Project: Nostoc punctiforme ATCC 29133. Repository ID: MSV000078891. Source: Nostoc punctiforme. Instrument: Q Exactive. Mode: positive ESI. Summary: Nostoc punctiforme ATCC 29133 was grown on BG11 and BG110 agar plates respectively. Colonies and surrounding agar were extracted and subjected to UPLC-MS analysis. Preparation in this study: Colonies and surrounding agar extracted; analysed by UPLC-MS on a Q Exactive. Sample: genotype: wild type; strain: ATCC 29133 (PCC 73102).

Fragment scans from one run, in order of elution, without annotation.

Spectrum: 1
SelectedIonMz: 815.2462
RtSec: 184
mass: [84.9632,92.0115,92.0481,176.1477,185.0429,203.0532,207.0241,222.9987,225.0347,270.9853,292.9677,306.8550,316.8205,329.0853,349.1101,365.1061,373.7196,391.0579,490.8981,501.2878,509.1470,635.1778,755.7347,815.2441]
rel: [3,3,14,3,24,16,41,7,5,6,7,4,4,7,4,16,3,14,24,4,30,18,4,100]

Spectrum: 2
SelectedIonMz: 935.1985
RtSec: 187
mass: [65.0483,207.0238,209.0949,253.9837,266.0738,270.9859,278.3502,309.1012,347.0954,349.1121,365.1049,815.2416,816.2438]
rel: [5,27,6,7,10,12,9,7,7,10,9,100,42]

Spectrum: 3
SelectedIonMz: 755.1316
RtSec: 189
mass: [185.0423,270.9857,292.9685,363.0889,412.9189,507.1319,508.1350,529.1131]
rel: [3,43,6,5,3,100,21,2]

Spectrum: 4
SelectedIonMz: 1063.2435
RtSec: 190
mass: [82.0362,270.9863,292.9691,347.0941,507.1356,594.8766,613.1977,635.1862,815.2443,816.2476]
rel: [4,27,5,4,9,5,5,5,100,33]

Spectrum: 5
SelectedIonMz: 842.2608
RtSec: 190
mass: [145.0491,147.0632,163.0603,195.9058,249.0036,270.9854,286.9599,292.9675,317.6874,347.0943,507.1352,518.9806,529.1162,540.9610,761.2291,761.7360,837.7029,842.2589]
rel: [3,1,1,1,2,25,2,7,1,3,8,13,2,3,8,2,2,100]

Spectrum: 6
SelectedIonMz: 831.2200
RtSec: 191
mass: [74.9963,85.0291,127.0390,145.0496,163.0600,185.0419,270.9860,292.9690,325.1128,347.0947,507.1352,509.1431,527.1544,606.2842,778.0305]
rel: [4,51,30,100,24,19,42,5,19,26,33,7,8,5,5]

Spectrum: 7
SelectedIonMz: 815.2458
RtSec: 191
mass: [60.9292,83.0382,87.1060,92.0405,270.9849,292.9680,329.0833,347.0950,509.1475,571.6020,635.1791,815.2420]
rel: [3,3,4,11,39,22,7,4,34,4,22,100]

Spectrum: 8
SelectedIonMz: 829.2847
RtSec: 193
mass: [121.9163,127.0390,145.0498,146.0537,159.1000,163.0602,164.9201,185.0422,270.9854,289.0916,308.2459,325.1127,347.0940,365.1088,507.1303,509.1476,527.1591,540.5212,671.2024,680.1909]
rel: [3,26,93,5,3,27,5,32,34,7,6,100,60,4,9,41,28,5,46,6]

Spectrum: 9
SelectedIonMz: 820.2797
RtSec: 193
mass: [127.0391,145.0496,146.0532,163.0602,224.1177,270.9863,289.0911,292.9688,325.1129,326.1169,556.1013,672.0220,761.2345,761.7302,762.2374]
rel: [27,84,3,27,2,26,13,3,100,5,3,3,20,13,4]

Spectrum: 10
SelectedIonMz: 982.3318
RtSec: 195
mass: [145.0496,163.0601,271.0815,289.0914,325.1128,326.1158,487.1652,923.2890,923.7835,924.2908]
rel: [68,15,5,7,100,13,7,13,8,5]

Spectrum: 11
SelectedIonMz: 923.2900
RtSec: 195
mass: [139.1276,145.0497,145.8889,216.0261,270.9872,325.1135,331.1794,347.0953,489.1912,509.1487,524.7455,586.7457,734.9407,812.1754,842.2585,923.2866]
rel: [1,1,1,1,1,2,1,2,1,2,1,1,1,1,6,100]

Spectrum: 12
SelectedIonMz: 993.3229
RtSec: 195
mass: [145.0497,146.0530,163.0605,164.9226,185.0424,270.9842,289.0916,325.1129,326.1169,339.1975,347.0951,348.0968,365.1049,386.7922,461.0081,487.1693,509.1492,510.1504,527.1588,671.2028,672.2050,689.2112,753.9302,833.2624,834.2628,851.2607]
rel: [74,5,14,2,14,3,11,100,20,3,47,3,4,3,3,4,34,3,9,34,4,10,3,23,5,4]
